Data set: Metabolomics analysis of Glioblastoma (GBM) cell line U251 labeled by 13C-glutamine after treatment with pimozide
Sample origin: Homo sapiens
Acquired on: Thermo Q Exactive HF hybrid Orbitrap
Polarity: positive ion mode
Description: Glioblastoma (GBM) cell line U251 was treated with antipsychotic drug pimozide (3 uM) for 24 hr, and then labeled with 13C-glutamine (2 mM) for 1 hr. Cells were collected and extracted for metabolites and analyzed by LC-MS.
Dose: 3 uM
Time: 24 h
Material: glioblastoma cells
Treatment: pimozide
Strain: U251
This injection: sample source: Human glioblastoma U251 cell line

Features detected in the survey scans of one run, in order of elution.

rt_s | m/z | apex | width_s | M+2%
424 | 271.960 | 2.0e5 | 1 | -
424 | 177.024 | 4.5e5 | 3 | -
424 | 133.060 | 2.1e5 | 2 | -
425 | 460.948 | 1.9e5 | 4 | -
425 | 574.940 | 1.7e5 | 1 | -
425 | 155.042 | 2.8e5 | 3 | -
425 | 366.974 | 1.8e5 | 2 | -
425 | 670.958 | 1.7e5 | 5 | -
425 | 60.044 | 1.4e6 | 3 | -
425 | 359.008 | 3.1e5 | 2 | -
425 | 691.933 | 1.9e5 | 1 | -
425 | 441.011 | 2.2e5 | 2 | -
425 | 144.065 | 2.1e5 | 2 | -
426 | 291.021 | 9.4e5 | 3 | -
426 | 206.040 | 8.2e5 | 2 | -
426 | 269.039 | 8.2e5 | 2 | -
426 | 247.057 | 6.1e5 | 3 | -
426 | 162.076 | 8.4e5 | 3 | -
426 | 184.058 | 4.0e5 | 2 | -
426 | 373.023 | 3.1e5 | 2 | -
426 | 296.008 | 2.0e5 | 2 | -
426 | 228.021 | 6.0e5 | 2 | -
426 | 320.188 | 1.8e5 | 4 | -
426 | 354.076 | 2.1e5 | 2 | -
426 | 310.024 | 2.1e5 | 2 | -
426 | 118.061 | 3.2e5 | 3 | -
427 | 132.102 | 2.1e5 | 11 | -
427 | 516.001 | 3.6e5 | 3 | -
427 | 419.985 | 1.1e6 | 4 | -
427 | 501.988 | 7.1e5 | 4 | -
427 | 448.014 | 2.3e5 | 2 | -
427 | 351.996 | 9.7e5 | 3 | -
427 | 433.999 | 7.3e5 | 4 | -
427 | 366.011 | 3.8e5 | 3 | -
427 | 285.967 | 3.4e5 | 3 | -
427 | 651.976 | 2.7e5 | 2 | -
428 | 202.006 | 1.1e6 | 3 | -
428 | 337.980 | 9.1e5 | 3 | -
428 | 135.977 | 4.5e5 | 3 | -
428 | 583.990 | 2.8e5 | 3 | -
428 | 299.019 | 2.7e5 | 2 | -
428 | 285.004 | 2.3e5 | 2 | -
428 | 271.952 | 2.3e5 | 2 | -
428 | 377.045 | 1.9e5 | 2 | -
428 | 187.990 | 5.1e5 | 3 | -
428 | 380.055 | 2.8e5 | 3 | -
428 | 376.033 | 3.2e5 | 3 | -
428 | 217.017 | 2.7e5 | 2 | -
428 | 447.040 | 1.2e6 | 3 | -
428 | 592.014 | 4.8e5 | 3 | -
428 | 538.043 | 4.4e5 | 3 | -
428 | 515.029 | 2.9e5 | 2 | -
428 | 270.997 | 2.9e5 | 3 | -
428 | 543.059 | 2.6e5 | 3 | -
428 | 333.082 | 2.6e5 | 2 | -
428 | 312.104 | 2.1e5 | 2 | -
428 | 674.011 | 2.0e5 | 3 | -
428 | 461.056 | 1.1e6 | 3 | -
428 | 510.011 | 5.5e5 | 3 | -
428 | 606.030 | 3.8e5 | 3 | -
428 | 597.030 | 3.0e5 | 2 | -
428 | 471.049 | 2.2e5 | 2 | -
428 | 395.027 | 2.0e5 | 3 | -
428 | 381.049 | 1.9e5 | 2 | -
428 | 355.063 | 1.9e5 | 2 | -
428 | 577.997 | 1.7e5 | 2 | -
428 | 378.049 | 1.6e5 | 1 | -
428 | 390.010 | 3.1e5 | 3 | -
428 | 311.100 | 2.0e5 | 2 | -
428 | 373.045 | 1.8e5 | 3 | -
428 | 524.027 | 1.0e6 | 3 | -
428 | 529.043 | 5.9e5 | 3 | -
428 | 368.028 | 2.9e5 | 3 | -
428 | 216.021 | 1.8e5 | 3 | -
428 | 351.062 | 1.7e5 | 2 | -
429 | 611.044 | 2.5e5 | 3 | -
429 | 134.019 | 1.2e6 | 3 | -
429 | 334.085 | 2.3e5 | 2 | -
429 | 359.067 | 2.0e5 | 2 | -
430 | 313.161 | 2.0e5 | 19 | -
430 | 226.037 | 2.6e5 | 3 | -
431 | 60.064 | 1.7e5 | 3 | -
431 | 255.987 | 6.0e5 | 6 | -
431 | 198.097 | 2.5e5 | 3 | -
431 | 383.115 | 3.6e5 | 2 | -
431 | 69.045 | 2.0e5 | 6 | -
432 | 140.068 | 3.6e5 | 25 | -
432 | 197.079 | 1.6e5 | 7 | -
432 | 173.078 | 2.8e5 | 41 | -
432 | 153.063 | 1.8e5 | 7 | -
433 | 365.104 | 2.4e5 | 4 | -
433 | 69.045 | 2.4e5 | 2 | -
433 | 214.969 | 4.6e5 | 6 | -
433 | 236.951 | 2.2e5 | 4 | -
434 | 192.987 | 2.6e5 | 5 | -
434 | 449.993 | 2.6e5 | 2 | -
434 | 367.990 | 3.8e5 | 2 | -
434 | 232.016 | 1.1e6 | 3 | -
434 | 285.988 | 7.9e5 | 3 | -
434 | 314.019 | 6.3e5 | 2 | -
